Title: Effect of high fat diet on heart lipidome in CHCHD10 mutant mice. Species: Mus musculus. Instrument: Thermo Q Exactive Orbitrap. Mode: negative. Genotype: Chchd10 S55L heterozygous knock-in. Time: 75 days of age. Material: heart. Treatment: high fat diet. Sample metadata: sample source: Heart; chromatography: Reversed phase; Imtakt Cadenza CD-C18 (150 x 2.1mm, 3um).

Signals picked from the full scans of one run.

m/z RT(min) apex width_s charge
769.6197 19.87 3.7e5 12 1
798.6018 19.87 3.7e5 7 1
817.5802 19.87 3.7e5 16 -
1237.7623 19.87 2.6e5 38 -
1511.1920 19.87 2.4e5 7 1
1579.2181 19.87 2.3e5 7 -
1537.2055 19.87 1.7e5 8 -
1546.1202 19.87 1.7e5 9 -
837.5461 19.87 1.5e5 17 -
730.5587 19.87 1.1e5 8 -
1506.1249 19.87 1.0e5 14 1
878.5341 19.87 9.3e4 9 -
1478.0991 19.87 8.3e4 6 -
1480.1083 19.87 7.4e4 6 -
898.6350 19.89 3.0e5 13 1
819.6160 19.89 2.1e5 13 -
860.5438 19.89 1.8e5 29 -
842.6296 19.89 1.6e5 10 1
1454.0981 19.89 1.5e5 7 1
796.5441 19.89 1.2e5 16 -
1470.0909 19.89 1.0e5 6 1
1332.1030 19.89 1.0e5 6 -
1173.7355 19.89 9.9e4 8 -
856.5051 19.89 9.3e4 3 -
841.5715 19.89 8.8e4 6 -
746.5145 19.89 8.1e4 20 -
283.2640 19.89 6.2e4 5 -
747.5170 19.89 6.2e4 12 -
775.6004 19.89 5.0e4 7 -
846.5610 19.91 2.9e5 16 1
1263.0726 19.91 1.7e5 8 1
942.5861 19.91 1.2e5 12 1
1207.7167 19.91 9.3e4 20 -
861.7136 19.91 9.0e4 6 -
914.6236 19.91 8.9e4 14 -
1234.7375 19.91 7.7e4 12 -
874.5790 19.91 6.8e4 6 -
847.6975 19.91 6.5e4 10 -
1502.0934 19.91 6.4e4 5 -
724.5283 19.91 6.3e4 6 -
973.6883 19.91 6.3e4 7 -
613.5163 19.93 5.7e5 13 1
695.5041 19.93 2.9e5 10 1
586.4970 19.93 2.0e5 12 -
535.5206 19.93 1.8e5 10 1
879.5483 19.93 1.4e5 10 1
722.6057 19.93 1.1e5 7 -
930.5462 19.93 9.7e4 13 -
664.5139 19.93 8.6e4 7 1
1065.9928 19.93 5.3e4 10 -
897.6328 19.95 6.2e5 14 -
1279.8262 19.95 5.7e5 10 1
628.5528 19.95 3.0e5 13 1
866.6291 19.95 2.7e5 20 -
811.5290 19.95 2.4e5 14 -
994.5984 19.95 1.7e5 8 1
789.5408 19.95 1.5e5 9 -
896.6396 19.95 1.3e5 10 -
805.5824 19.95 1.2e5 19 -
862.5194 19.95 1.2e5 9 -
625.5535 19.95 1.2e5 8 1
681.5211 19.95 1.1e5 7 -
886.5585 19.95 9.2e4 9 -
713.5276 19.95 7.6e4 6 -
1261.7651 19.95 7.4e4 10 1
784.5045 19.95 6.7e4 7 -
588.4938 19.95 6.6e4 7 -
1494.0910 19.95 6.6e4 12 -
822.6204 19.95 6.2e4 12 -
929.6232 19.95 5.7e4 10 -
632.9388 19.95 5.0e4 9 -
870.5642 19.97 9.8e4 5 1
890.6303 19.97 9.0e4 7 -
1592.1961 19.97 8.6e4 7 -
988.5821 19.97 8.6e4 7 -
965.6192 19.97 6.9e4 12 -
827.5175 19.99 5.4e4 6 -
825.6068 20.01 4.6e5 8 1
810.5289 20.01 2.5e5 22 -
645.5422 20.01 2.0e5 10 1
898.5819 20.01 1.3e5 32 1
969.5864 20.01 1.1e5 23 -
722.5507 20.01 1.1e5 8 1
918.5851 20.01 1.1e5 12 -
1572.1344 20.01 9.8e4 7 1
1504.1102 20.01 9.1e4 6 1
618.5237 20.01 9.0e4 8 -
1561.2027 20.01 8.9e4 9 1
1331.8184 20.01 8.7e4 7 1
625.5166 20.01 8.5e4 23 -
847.5812 20.01 6.0e4 5 -
1570.1194 20.01 5.9e4 10 -
853.5313 20.01 4.9e4 10 -
888.6056 20.01 4.8e4 7 -
861.5394 20.02 4.3e5 8 -
1564.1668 20.02 2.5e5 7 1
806.5660 20.02 2.3e5 5 -
1554.1276 20.02 1.9e5 7 1
840.5600 20.02 1.3e5 7 -
612.5140 20.02 1.1e5 7 -
1590.1842 20.02 9.2e4 6 1
1528.1103 20.02 8.8e4 7 1
929.5258 20.02 7.5e4 5 -
902.5123 20.02 7.5e4 5 -
963.6442 20.02 7.2e4 5 -
1208.7207 20.02 7.1e4 10 -
890.5653 20.02 7.1e4 12 -
797.5505 20.02 5.8e4 6 -
622.5423 20.04 4.6e5 10 1
912.5361 20.04 2.4e5 7 1
906.6330 20.04 1.4e5 9 1
906.5165 20.04 1.2e5 8 1
1199.7937 20.04 1.2e5 9 1
1217.7849 20.04 9.2e4 9 -
963.4920 20.04 7.0e4 7 -
1135.7194 20.04 5.1e4 14 -
639.5320 20.06 3.8e5 10 1
766.5724 20.06 1.4e5 14 1
918.6604 20.06 1.2e5 9 1
1521.1084 20.06 9.7e4 16 -
715.5767 20.06 9.6e4 9 1
686.5746 20.06 7.2e4 6 -
1034.7392 20.06 6.9e4 9 -
786.5270 20.08 2.1e5 10 1
1544.1024 20.08 1.9e5 8 1
782.5707 20.08 1.7e5 12 1
473.2829 20.08 9.1e4 65 -
790.5739 20.08 8.8e4 10 -
1529.2034 20.08 8.3e4 8 -
767.6063 20.08 7.1e4 9 -
1475.1232 20.08 6.5e4 6 -
1522.1217 20.10 6.2e5 8 1
1238.7697 20.10 1.8e5 21 1
1496.1068 20.10 1.8e5 9 1
1464.1010 20.10 1.3e5 7 1
1488.0980 20.10 1.1e5 8 1
942.5034 20.10 7.7e4 10 -
1472.1058 20.10 7.3e4 13 1
768.6114 20.10 6.0e4 8 -
1248.3105 20.10 6.0e4 7 1
453.2877 20.10 5.2e4 24 -
948.5187 20.12 9.5e4 14 1
745.0936 20.12 9.2e4 9 1
744.0355 20.12 7.0e4 8 -
844.4803 20.12 6.9e4 8 -
1532.1623 20.14 4.4e5 12 1
1512.0994 20.14 4.1e5 9 1
828.5186 20.14 3.2e5 13 -
881.5340 20.14 2.4e5 14 1
931.6391 20.14 1.7e5 12 1
931.4911 20.14 1.7e5 9 1
820.5484 20.14 1.6e5 13 -
1520.1038 20.14 1.2e5 16 -
897.5168 20.14 1.0e5 15 1
889.4814 20.14 8.8e4 14 1
1539.1207 20.14 8.1e4 14 -
1580.0811 20.14 7.0e4 7 -
936.5832 20.14 6.4e4 7 -
1562.1157 20.14 5.9e4 8 -
874.5115 20.16 2.5e5 12 1
842.5330 20.16 2.5e5 22 1
1540.1321 20.16 1.9e5 9 1
1474.1204 20.16 9.3e4 9 -
892.4847 20.16 9.2e4 12 -
1178.7818 20.16 8.3e4 9 1
1008.7239 20.16 7.2e4 8 1
1575.2411 20.16 6.4e4 5 -
944.6780 20.16 6.2e4 8 -
802.5145 20.18 2.4e5 13 1
908.6378 20.18 1.8e5 13 1
976.6973 20.18 1.2e5 9 1
1544.2216 20.18 9.2e4 11 1
760.5680 20.18 9.0e4 8 -
896.5047 20.18 9.0e4 16 -
688.5291 20.18 8.5e4 10 -
857.5637 20.18 5.7e4 12 -
880.5301 20.20 4.3e5 14 -
868.6448 20.20 4.0e5 12 1
714.5459 20.20 3.7e5 9 1
1503.1842 20.20 8.7e4 13 1
821.5534 20.20 7.4e4 16 -
890.6405 20.22 2.0e5 8 1
1516.1310 20.22 1.7e5 9 1
1538.1140 20.22 1.1e5 13 -
943.6711 20.22 9.7e4 10 -
1526.1394 20.22 4.9e4 8 -
838.5943 20.22 4.9e4 8 -
817.6164 20.24 5.7e5 4 -
1586.9526 20.24 3.5e5 9 1
820.6143 20.24 1.9e5 7 -
1152.7639 20.24 1.8e5 8 1
822.6340 20.24 5.3e4 7 -
838.5600 20.26 5.8e5 12 1
1161.7366 20.26 4.1e5 19 1
788.5475 20.26 1.6e5 28 -
855.5483 20.26 1.5e5 12 1
863.6131 20.26 1.4e5 11 1
833.5729 20.26 1.3e5 11 1
698.5511 20.26 1.2e5 8 1
952.6288 20.26 9.6e4 7 -
